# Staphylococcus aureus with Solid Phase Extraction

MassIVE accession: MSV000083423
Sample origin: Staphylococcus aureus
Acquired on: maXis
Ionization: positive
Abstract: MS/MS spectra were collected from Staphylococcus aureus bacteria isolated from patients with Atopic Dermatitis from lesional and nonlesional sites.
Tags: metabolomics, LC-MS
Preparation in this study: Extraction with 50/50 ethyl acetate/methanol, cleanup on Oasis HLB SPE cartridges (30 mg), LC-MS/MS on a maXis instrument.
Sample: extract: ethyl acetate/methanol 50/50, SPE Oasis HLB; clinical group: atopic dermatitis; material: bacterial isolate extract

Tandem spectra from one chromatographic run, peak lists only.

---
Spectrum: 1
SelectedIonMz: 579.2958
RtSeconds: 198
MZ: [167.083, 183.154, 184.103, 195.076, 212.102, 217.093, 229.153, 230.155, 231.159, 244.126, 256.129, 309.136, 314.127, 326.212, 375.203, 419.188, 440.247, 441.246, 490.228, 516.220, 534.213, 571.269]
rel_int: [79, 37, 39, 38, 88, 38, 1000, 135, 58, 32, 45, 28, 36, 28, 31, 35, 129, 73, 30, 81, 37, 44]

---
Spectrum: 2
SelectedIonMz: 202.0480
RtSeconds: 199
MZ: [97.103, 146.956, 154.028, 161.132, 162.006, 178.963, 178.995, 183.037, 202.047]
rel_int: [143, 115, 88, 131, 100, 96, 84, 96, 1000]

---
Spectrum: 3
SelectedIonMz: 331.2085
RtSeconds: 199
MZ: [120.081, 149.050, 171.141, 172.145, 174.068, 179.075, 207.119, 215.078, 227.115, 230.084, 271.089, 280.110, 290.025, 290.952, 314.269, 322.051, 329.195]
rel_int: [820, 944, 416, 776, 1000, 764, 146, 618, 416, 540, 506, 742, 135, 506, 832, 495, 753]

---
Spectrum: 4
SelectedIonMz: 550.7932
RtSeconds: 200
MZ: [115.091, 116.069, 183.149, 217.133, 230.111, 231.115, 232.115, 235.142, 240.169, 245.127, 252.131, 263.136, 264.145, 290.130, 337.220, 360.189, 365.225, 366.218, 419.729, 479.263, 497.285, 507.251]
rel_int: [31, 44, 108, 49, 1000, 127, 44, 156, 28, 155, 82, 81, 68, 28, 96, 49, 71, 46, 28, 32, 30, 35]

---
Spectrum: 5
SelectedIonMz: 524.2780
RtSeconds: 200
MZ: [98.059, 120.083, 151.043, 171.147, 177.117, 197.131, 199.142, 200.143, 209.083, 245.114, 267.098, 273.128, 281.253, 285.114, 298.139, 356.148, 425.173, 425.205, 462.219, 464.259, 480.226, 509.261]
rel_int: [229, 216, 186, 645, 176, 223, 857, 203, 206, 1000, 203, 173, 213, 272, 173, 173, 179, 223, 193, 219, 203, 213]

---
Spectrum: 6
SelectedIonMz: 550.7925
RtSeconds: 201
MZ: [116.073, 136.073, 183.148, 211.146, 213.086, 217.132, 228.115, 230.112, 231.117, 235.145, 240.170, 245.128, 252.137, 263.138, 337.224, 360.191, 365.215, 366.226, 399.206, 484.291, 497.284, 507.260]
rel_int: [43, 23, 33, 32, 61, 96, 29, 1000, 113, 86, 31, 67, 55, 156, 157, 36, 117, 26, 31, 30, 34, 71]

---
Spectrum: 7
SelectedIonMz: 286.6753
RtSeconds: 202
MZ: [86.094, 98.058, 120.080, 132.077, 132.101, 133.106, 137.136, 167.118, 169.130, 175.123, 180.101, 195.113, 196.120, 197.128, 213.115, 217.130, 245.129, 263.137, 279.174, 280.173, 281.098, 285.132]
rel_int: [460, 129, 896, 125, 694, 132, 84, 182, 309, 109, 149, 151, 82, 1000, 144, 77, 435, 92, 87, 90, 72, 85]

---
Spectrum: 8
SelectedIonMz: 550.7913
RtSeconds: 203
MZ: [116.066, 136.073, 167.086, 183.154, 213.081, 230.076, 230.113, 231.115, 235.143, 240.170, 245.134, 253.139, 263.138, 321.925, 337.224, 342.194, 342.225, 365.214, 366.211, 463.276, 497.268, 517.926]
rel_int: [29, 44, 51, 82, 35, 71, 1000, 175, 70, 29, 66, 34, 179, 33, 136, 39, 29, 71, 48, 29, 36, 31]

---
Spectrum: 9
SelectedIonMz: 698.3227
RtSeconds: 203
MZ: [120.077, 167.082, 171.090, 191.048, 205.118, 212.099, 217.084, 218.124, 229.155, 230.155, 235.107, 236.125, 257.150, 314.148, 375.202, 381.161, 386.179, 440.247, 462.246, 534.224, 556.203, 614.293]
rel_int: [243, 236, 132, 126, 130, 210, 402, 135, 1000, 196, 230, 135, 144, 272, 135, 157, 132, 269, 144, 157, 223, 148]

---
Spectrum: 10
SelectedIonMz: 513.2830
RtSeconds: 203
MZ: [121.084, 171.145, 183.148, 199.100, 199.138, 217.076, 217.132, 229.158, 244.173, 245.115, 246.122, 284.123, 286.145, 300.169, 313.041, 327.207, 342.142, 343.178, 359.187, 372.120, 452.259, 458.252]
rel_int: [146, 200, 327, 155, 172, 175, 163, 192, 155, 1000, 161, 149, 146, 158, 228, 158, 144, 225, 200, 152, 158, 172]

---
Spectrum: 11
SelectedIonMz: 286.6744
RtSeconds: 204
MZ: [86.097, 99.062, 120.085, 121.086, 132.101, 133.097, 167.127, 169.131, 174.134, 195.109, 196.098, 197.127, 197.932, 198.129, 209.153, 217.130, 218.137, 233.160, 247.135, 262.113, 265.077, 280.176]
rel_int: [349, 135, 225, 146, 966, 140, 111, 402, 101, 108, 114, 1000, 156, 101, 122, 206, 85, 159, 108, 114, 95, 87]

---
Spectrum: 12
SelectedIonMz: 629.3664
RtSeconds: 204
MZ: [183.152, 201.125, 211.105, 211.147, 213.086, 232.156, 242.146, 274.156, 284.139, 324.144, 328.226, 329.227, 344.180, 356.185, 371.207, 415.273, 468.255, 475.279, 583.314, 626.338, 627.336, 629.365]
rel_int: [264, 75, 75, 393, 59, 77, 65, 95, 225, 56, 443, 59, 63, 66, 121, 66, 62, 61, 59, 61, 112, 1000]

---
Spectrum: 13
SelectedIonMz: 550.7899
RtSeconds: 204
MZ: [117.080, 135.970, 137.083, 165.132, 183.147, 195.114, 211.144, 230.112, 231.117, 235.142, 237.153, 245.127, 280.164, 285.123, 330.156, 331.153, 360.203, 365.211, 370.135, 407.173, 417.271, 465.216]
rel_int: [130, 114, 99, 88, 137, 95, 176, 1000, 100, 155, 88, 92, 106, 92, 118, 111, 90, 208, 100, 99, 120, 118]

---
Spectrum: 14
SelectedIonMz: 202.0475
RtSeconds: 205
MZ: [121.048, 146.021, 162.005, 167.071, 177.976, 178.978, 202.048]
rel_int: [50, 18, 62, 53, 42, 47, 1000]

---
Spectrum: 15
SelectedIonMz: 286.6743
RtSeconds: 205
MZ: [86.100, 87.044, 120.082, 123.120, 127.146, 132.099, 141.083, 167.113, 169.137, 177.167, 181.023, 195.116, 197.129, 198.133, 217.136, 218.130, 244.209, 245.070, 245.124, 268.231, 279.169, 280.933]
rel_int: [491, 109, 345, 193, 189, 1000, 196, 244, 353, 164, 171, 334, 466, 120, 684, 182, 207, 156, 498, 160, 553, 105]

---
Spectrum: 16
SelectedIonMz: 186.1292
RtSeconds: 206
MZ: [95.016, 99.064, 122.070, 127.090, 145.106, 163.118, 179.980, 186.132]
rel_int: [63, 184, 168, 157, 253, 591, 115, 1000]

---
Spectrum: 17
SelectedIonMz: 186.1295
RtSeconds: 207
MZ: [127.096, 140.098, 141.084, 143.999, 163.116, 164.121, 169.086, 181.119]
rel_int: [202, 303, 131, 318, 1000, 328, 237, 91]

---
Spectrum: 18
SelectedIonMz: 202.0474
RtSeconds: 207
MZ: [87.039, 163.026, 202.047]
rel_int: [120, 15, 1000]

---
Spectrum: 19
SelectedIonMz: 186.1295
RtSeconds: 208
MZ: [125.985, 127.090, 159.112, 163.114, 181.128, 182.126, 186.131]
rel_int: [108, 325, 194, 1000, 168, 293, 467]

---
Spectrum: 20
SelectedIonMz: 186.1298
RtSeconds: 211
MZ: [127.096, 128.096, 163.115, 164.114, 165.000, 180.114, 181.122, 186.131]
rel_int: [188, 153, 502, 586, 126, 138, 184, 1000]

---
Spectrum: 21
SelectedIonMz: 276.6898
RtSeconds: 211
MZ: [86.094, 101.057, 181.128, 183.130, 183.154, 184.154, 193.000, 193.131, 211.151, 212.149, 213.037, 221.103, 229.153, 230.025, 253.962, 257.242, 258.021, 259.026]
rel_int: [253, 225, 209, 133, 329, 104, 149, 193, 514, 193, 181, 181, 1000, 337, 145, 197, 241, 285]

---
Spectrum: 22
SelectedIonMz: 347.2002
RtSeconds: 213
MZ: [109.095, 111.085, 133.102, 150.051, 171.147, 172.152, 188.071, 195.115, 199.032, 199.143, 200.151, 217.086, 217.133, 221.124, 235.102, 241.082, 245.135, 279.177, 285.117, 301.741, 336.165, 337.095]
rel_int: [29, 38, 33, 53, 1000, 107, 45, 50, 30, 542, 55, 26, 35, 45, 62, 28, 43, 26, 55, 34, 33, 29]

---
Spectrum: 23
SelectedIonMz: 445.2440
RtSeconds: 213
MZ: [120.082, 217.131, 229.128, 229.153, 235.139, 236.144, 246.129, 261.118, 263.139, 264.157, 268.955, 287.172, 303.145, 324.130, 348.159, 383.226, 384.226, 399.061, 399.210, 417.212, 427.346, 443.198]
rel_int: [216, 318, 156, 1000, 345, 222, 145, 156, 855, 238, 189, 178, 181, 178, 178, 592, 203, 178, 288, 148, 164, 238]

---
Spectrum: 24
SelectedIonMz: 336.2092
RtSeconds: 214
MZ: [86.097, 120.081, 121.078, 126.050, 132.101, 133.105, 167.005, 167.117, 169.133, 171.149, 172.152, 182.115, 195.114, 197.128, 199.143, 217.133, 245.127, 279.171, 294.183, 296.196, 297.200, 314.189]
rel_int: [395, 750, 59, 137, 1000, 124, 54, 119, 67, 443, 79, 61, 221, 56, 433, 163, 111, 240, 73, 192, 61, 75]

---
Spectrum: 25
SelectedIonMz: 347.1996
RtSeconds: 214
MZ: [116.074, 120.077, 150.048, 171.147, 172.151, 185.101, 188.063, 199.038, 199.108, 199.142, 200.143, 217.106, 217.127, 222.113, 235.107, 286.121, 309.141, 323.240, 342.182]
rel_int: [91, 80, 61, 1000, 231, 55, 84, 82, 93, 174, 69, 101, 55, 58, 104, 69, 68, 61, 72]

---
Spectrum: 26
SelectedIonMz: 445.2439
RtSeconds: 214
MZ: [136.072, 137.069, 170.061, 217.130, 229.157, 230.160, 235.102, 235.142, 236.147, 245.127, 263.139, 264.138, 286.173, 313.211, 378.165, 381.165, 383.222, 384.201, 384.234, 399.200, 405.271, 437.175]
rel_int: [271, 156, 167, 336, 517, 205, 180, 574, 145, 615, 1000, 265, 161, 120, 126, 161, 292, 183, 339, 268, 145, 164]

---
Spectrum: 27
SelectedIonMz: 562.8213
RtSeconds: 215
MZ: [116.063, 169.130, 191.032, 199.104, 199.142, 217.128, 227.104, 245.134, 246.131, 288.841, 314.197, 332.160, 342.184, 343.186, 344.179, 345.188, 360.186, 391.201, 455.254, 486.262, 487.251, 561.306]
rel_int: [178, 219, 160, 155, 242, 204, 341, 224, 149, 201, 195, 155, 292, 187, 1000, 289, 152, 149, 289, 163, 207, 175]

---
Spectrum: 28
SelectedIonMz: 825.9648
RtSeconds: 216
MZ: [116.074, 229.143, 272.121, 335.904, 337.216, 339.958, 351.063, 357.925, 388.998, 419.277, 445.156, 449.907, 469.242, 488.216, 561.923, 581.943, 586.173, 588.256, 693.935, 729.318, 739.358, 825.963]
rel_int: [107, 110, 99, 199, 105, 114, 102, 110, 110, 94, 146, 144, 110, 115, 197, 117, 100, 105, 182, 94, 117, 1000]

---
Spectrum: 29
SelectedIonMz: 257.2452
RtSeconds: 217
MZ: [117.097, 158.974, 160.995, 187.162, 220.207, 229.869, 239.162, 240.975, 247.049, 257.241]
rel_int: [281, 243, 148, 86, 238, 152, 176, 291, 229, 1000]

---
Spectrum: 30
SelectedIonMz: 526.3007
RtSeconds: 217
MZ: [116.074, 154.061, 167.070, 171.090, 215.134, 227.152, 263.143, 268.142, 270.134, 284.168, 295.137, 296.141, 312.163, 395.227, 413.220, 414.214, 427.215, 483.217, 501.270, 524.294, 524.594, 526.295]
rel_int: [229, 144, 111, 469, 179, 222, 118, 257, 144, 176, 123, 159, 123, 302, 164, 275, 116, 116, 149, 103, 116, 1000]

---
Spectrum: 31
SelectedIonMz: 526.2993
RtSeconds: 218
MZ: [95.013, 158.080, 169.076, 170.062, 171.090, 181.076, 181.095, 195.112, 199.025, 215.134, 219.122, 227.936, 230.114, 267.148, 268.144, 312.181, 367.211, 395.200, 395.229, 396.227, 413.220, 526.305]
rel_int: [183, 232, 167, 219, 304, 183, 177, 229, 160, 441, 206, 268, 196, 242, 340, 396, 170, 222, 487, 163, 209, 1000]

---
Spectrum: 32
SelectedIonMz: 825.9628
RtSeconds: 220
MZ: [183.152, 228.882, 243.894, 254.925, 263.905, 264.872, 276.072, 323.165, 325.197, 337.908, 343.013, 357.915, 406.175, 451.220, 460.213, 469.951, 471.948, 502.301, 548.944, 581.926, 643.933, 825.964]
rel_int: [81, 85, 92, 81, 206, 92, 88, 88, 79, 110, 92, 94, 90, 83, 90, 103, 86, 83, 101, 96, 90, 1000]

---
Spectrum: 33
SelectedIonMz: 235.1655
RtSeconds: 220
MZ: [101.065, 114.965, 134.064, 188.966, 189.109, 213.140, 215.867, 217.111, 235.168]
rel_int: [229, 198, 229, 217, 187, 56, 71, 79, 1000]

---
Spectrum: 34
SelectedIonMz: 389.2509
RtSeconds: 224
MZ: [183.150, 223.116, 228.101, 279.148, 285.147, 326.199, 387.164, 387.236, 389.251]
rel_int: [82, 109, 49, 88, 73, 97, 36, 103, 1000]

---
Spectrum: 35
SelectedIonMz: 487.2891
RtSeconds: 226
MZ: [115.057, 132.105, 133.088, 188.141, 213.149, 215.139, 225.085, 229.155, 239.086, 245.164, 257.131, 273.164, 279.039, 327.139, 342.196, 357.067, 369.945, 375.211, 394.179, 462.995, 485.321, 487.296]
rel_int: [77, 95, 107, 340, 91, 397, 126, 117, 105, 176, 204, 269, 81, 148, 95, 126, 101, 180, 146, 71, 69, 1000]

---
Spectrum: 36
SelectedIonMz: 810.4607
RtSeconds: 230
MZ: [166.086, 167.117, 169.134, 195.112, 197.128, 200.135, 245.104, 249.094, 263.137, 264.144, 265.136, 296.193, 308.198, 309.139, 342.184, 360.190, 361.189, 409.240, 459.260, 466.286, 638.356, 725.408]
rel_int: [28, 30, 23, 31, 30, 32, 32, 25, 239, 23, 21, 22, 45, 21, 25, 1000, 193, 49, 53, 31, 44, 21]

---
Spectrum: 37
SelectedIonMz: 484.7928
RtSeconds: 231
MZ: [86.096, 120.083, 132.101, 133.105, 169.133, 171.112, 197.125, 199.109, 245.125, 279.168, 280.167, 296.195, 297.188, 298.173, 342.182, 345.712, 346.209, 376.219, 397.243, 398.249, 473.274, 474.278]
rel_int: [151, 109, 1000, 70, 77, 72, 123, 88, 65, 193, 143, 104, 125, 281, 94, 261, 114, 114, 464, 105, 408, 92]

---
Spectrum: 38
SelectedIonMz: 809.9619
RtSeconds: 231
MZ: [195.114, 200.138, 215.132, 235.115, 251.151, 263.135, 264.146, 296.192, 308.192, 360.146, 360.190, 361.189, 365.217, 409.250, 422.229, 459.260, 535.314, 537.236, 537.302, 619.361, 620.357, 638.356]
rel_int: [68, 34, 30, 27, 29, 312, 29, 29, 30, 57, 1000, 291, 37, 51, 31, 48, 35, 51, 45, 35, 33, 28]

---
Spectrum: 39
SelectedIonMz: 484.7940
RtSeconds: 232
MZ: [86.096, 132.079, 132.101, 133.103, 197.123, 217.131, 270.184, 279.168, 298.177, 299.178, 342.169, 343.176, 345.710, 346.212, 369.247, 376.219, 395.248, 397.239, 398.247, 473.275, 474.273, 478.288]
rel_int: [496, 125, 1000, 249, 246, 218, 159, 335, 358, 140, 114, 101, 228, 158, 207, 304, 130, 733, 202, 569, 222, 143]

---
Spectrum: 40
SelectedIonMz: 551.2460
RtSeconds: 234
MZ: [190.951, 195.107, 202.955, 217.125, 228.129, 229.151, 229.922, 244.123, 251.140, 284.880, 296.202, 298.346, 308.958, 320.144, 325.184, 356.191, 439.182, 474.275, 475.276, 478.286, 538.989, 551.247]
rel_int: [213, 230, 213, 317, 230, 226, 235, 183, 187, 300, 213, 226, 204, 196, 265, 204, 204, 252, 209, 200, 352, 1000]

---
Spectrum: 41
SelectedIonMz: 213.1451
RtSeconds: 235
MZ: [143.997, 169.119, 172.954, 195.132, 197.153, 213.146]
rel_int: [89, 69, 78, 59, 128, 1000]

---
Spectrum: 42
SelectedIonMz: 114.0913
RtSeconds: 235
MZ: [97.048, 114.090]
rel_int: [330, 1000]

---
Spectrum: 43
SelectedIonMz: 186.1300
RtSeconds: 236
MZ: [97.043, 101.025, 102.092, 127.094, 135.076, 145.099, 146.105, 163.069, 163.087, 163.114, 163.161, 163.209, 164.120, 181.127, 182.129, 183.117, 186.132]
rel_int: [52, 69, 12, 81, 70, 42, 60, 48, 73, 1000, 17, 27, 116, 165, 119, 53, 827]

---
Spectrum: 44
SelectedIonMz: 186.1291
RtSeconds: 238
MZ: [74.983, 79.023, 107.051, 115.055, 120.047, 127.093, 145.100, 146.108, 146.188, 159.001, 163.114, 164.114, 181.123, 181.939, 182.120, 183.084, 186.132]
rel_int: [11, 38, 33, 21, 52, 90, 115, 51, 53, 33, 1000, 108, 182, 13, 65, 34, 673]

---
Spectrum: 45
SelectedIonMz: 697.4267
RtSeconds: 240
MZ: [175.123, 195.999, 205.869, 217.132, 225.162, 229.150, 230.162, 245.115, 294.193, 307.213, 312.210, 331.162, 340.153, 341.145, 376.206, 423.954, 473.274, 474.283, 583.020, 630.478, 678.015, 697.432]
rel_int: [88, 91, 109, 167, 116, 118, 98, 138, 75, 119, 86, 85, 99, 81, 106, 80, 1000, 446, 81, 76, 109, 365]

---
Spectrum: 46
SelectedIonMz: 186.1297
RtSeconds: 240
MZ: [127.092, 145.103, 145.921, 163.072, 163.115, 164.100, 167.135, 181.128, 186.128]
rel_int: [164, 244, 174, 181, 823, 141, 174, 157, 1000]

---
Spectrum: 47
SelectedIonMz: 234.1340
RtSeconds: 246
MZ: [105.072, 142.082, 153.055, 155.087, 178.077, 191.088, 192.100, 203.091, 205.113, 206.107, 218.104]
rel_int: [508, 275, 325, 250, 1000, 658, 217, 492, 700, 208, 492]

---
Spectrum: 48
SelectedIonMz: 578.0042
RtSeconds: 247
MZ: [86.095, 120.077, 132.100, 167.120, 195.105, 197.127, 200.140, 211.144, 228.133, 245.119, 296.200, 308.197, 312.199, 314.189, 326.194, 342.168, 365.218, 376.225, 409.245, 473.272, 474.276, 492.321]
rel_int: [321, 131, 478, 160, 145, 245, 946, 152, 811, 239, 135, 234, 145, 201, 133, 299, 138, 308, 142, 1000, 413, 154]

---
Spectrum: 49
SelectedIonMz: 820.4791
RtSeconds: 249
MZ: [211.142, 217.125, 245.134, 263.136, 267.111, 280.207, 342.168, 376.229, 377.227, 389.212, 429.203, 473.275, 474.276, 496.274, 507.273, 634.343, 638.361, 639.342, 763.924, 764.442, 776.497, 810.467]
rel_int: [365, 203, 221, 162, 118, 136, 254, 285, 166, 134, 131, 1000, 556, 175, 127, 122, 116, 146, 129, 144, 131, 122]

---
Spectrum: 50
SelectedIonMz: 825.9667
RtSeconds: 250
MZ: [155.065, 170.018, 229.146, 243.083, 299.934, 300.103, 319.921, 326.228, 353.194, 360.185, 449.908, 469.923, 473.289, 549.255, 572.889, 610.375, 674.281, 677.980, 690.967, 756.372, 798.892, 825.966]
rel_int: [97, 118, 110, 90, 92, 172, 96, 96, 80, 120, 144, 83, 82, 165, 83, 77, 89, 77, 103, 92, 115, 1000]

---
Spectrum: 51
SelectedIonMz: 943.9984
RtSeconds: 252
MZ: [173.081, 187.094, 226.055, 288.161, 340.230, 340.987, 428.270, 435.188, 436.968, 440.159, 578.317, 583.330, 584.991, 594.379, 608.155, 663.438, 699.266, 740.312, 826.825, 884.405, 888.610, 900.160]
rel_int: [574, 794, 779, 677, 750, 588, 691, 809, 720, 603, 647, 1000, 868, 603, 588, 662, 632, 574, 662, 750, 1000, 603]

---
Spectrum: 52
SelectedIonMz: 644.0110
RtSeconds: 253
MZ: [117.056, 140.015, 141.040, 159.056, 173.075, 181.075, 183.063, 294.170, 299.181, 331.057, 338.163, 370.054, 373.125, 382.974, 407.237, 412.892, 589.689, 622.040, 644.017]
rel_int: [159, 156, 91, 192, 234, 188, 179, 146, 130, 156, 110, 156, 39, 169, 123, 91, 133, 149, 1000]

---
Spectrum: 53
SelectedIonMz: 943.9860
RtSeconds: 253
MZ: [186.121, 224.102, 245.106, 246.911, 265.089, 451.102, 456.269, 489.225, 495.917, 496.260, 513.301, 531.025, 542.082, 603.205, 610.227, 660.339, 677.086, 741.390, 757.367, 844.393, 856.482, 902.060]
rel_int: [576, 864, 667, 561, 909, 803, 742, 788, 848, 652, 1000, 667, 636, 985, 667, 742, 909, 606, 636, 621, 758, 742]

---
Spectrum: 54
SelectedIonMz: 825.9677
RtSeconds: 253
MZ: [245.887, 247.884, 266.052, 325.039, 329.090, 334.898, 335.914, 337.878, 337.908, 339.164, 391.198, 463.146, 467.915, 473.283, 539.973, 581.933, 582.910, 657.969, 677.961, 693.947, 695.939, 825.962]
rel_int: [167, 109, 149, 82, 118, 91, 129, 216, 96, 100, 87, 93, 100, 113, 96, 138, 84, 107, 213, 169, 158, 1000]

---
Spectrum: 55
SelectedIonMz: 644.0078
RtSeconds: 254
MZ: [136.067, 211.141, 243.126, 284.255, 346.141, 347.040, 367.207, 378.935, 382.167, 399.186, 421.063, 540.009, 546.219, 601.466, 602.029, 641.332, 644.011]
rel_int: [145, 103, 145, 92, 155, 113, 82, 105, 118, 55, 134, 50, 147, 105, 47, 118, 1000]

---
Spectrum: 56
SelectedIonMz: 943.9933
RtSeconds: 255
MZ: [199.133, 203.104, 296.145, 319.894, 321.140, 343.180, 376.190, 385.157, 423.100, 583.288, 583.315, 638.338, 648.277, 665.099, 670.747, 736.328, 817.869, 828.450, 875.865, 882.025, 888.476, 943.989]
rel_int: [115, 101, 117, 105, 89, 136, 105, 77, 131, 143, 103, 101, 117, 103, 98, 82, 145, 84, 112, 105, 82, 1000]

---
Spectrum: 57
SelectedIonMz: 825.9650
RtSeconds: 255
MZ: [110.070, 209.126, 231.112, 245.895, 261.905, 263.908, 266.903, 267.060, 286.880, 301.922, 327.171, 339.900, 365.093, 378.884, 380.955, 453.179, 579.945, 582.962, 653.374, 690.390, 711.951, 825.968]
rel_int: [109, 93, 107, 165, 146, 282, 97, 152, 101, 121, 97, 105, 105, 107, 99, 121, 109, 97, 134, 107, 105, 1000]

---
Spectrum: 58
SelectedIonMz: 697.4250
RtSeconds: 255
MZ: [197.165, 217.139, 225.157, 245.130, 255.115, 263.134, 264.140, 279.166, 310.982, 322.221, 376.190, 376.223, 377.225, 415.891, 473.275, 474.272, 515.024, 545.226, 554.306, 631.081, 635.344, 697.417]
rel_int: [82, 135, 114, 318, 101, 107, 88, 195, 73, 82, 71, 110, 99, 84, 1000, 373, 82, 75, 67, 67, 103, 515]

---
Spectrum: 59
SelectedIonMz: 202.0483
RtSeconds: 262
MZ: [87.032, 99.083, 163.020, 167.146, 174.044, 180.022, 182.000, 199.061, 202.048]
rel_int: [76, 60, 53, 82, 72, 31, 43, 59, 1000]

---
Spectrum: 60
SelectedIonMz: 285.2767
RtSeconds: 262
MZ: [85.099, 107.965, 129.090, 135.118, 185.147, 193.051, 249.143, 267.281, 274.980, 285.278]
rel_int: [93, 172, 199, 199, 113, 195, 53, 132, 172, 1000]
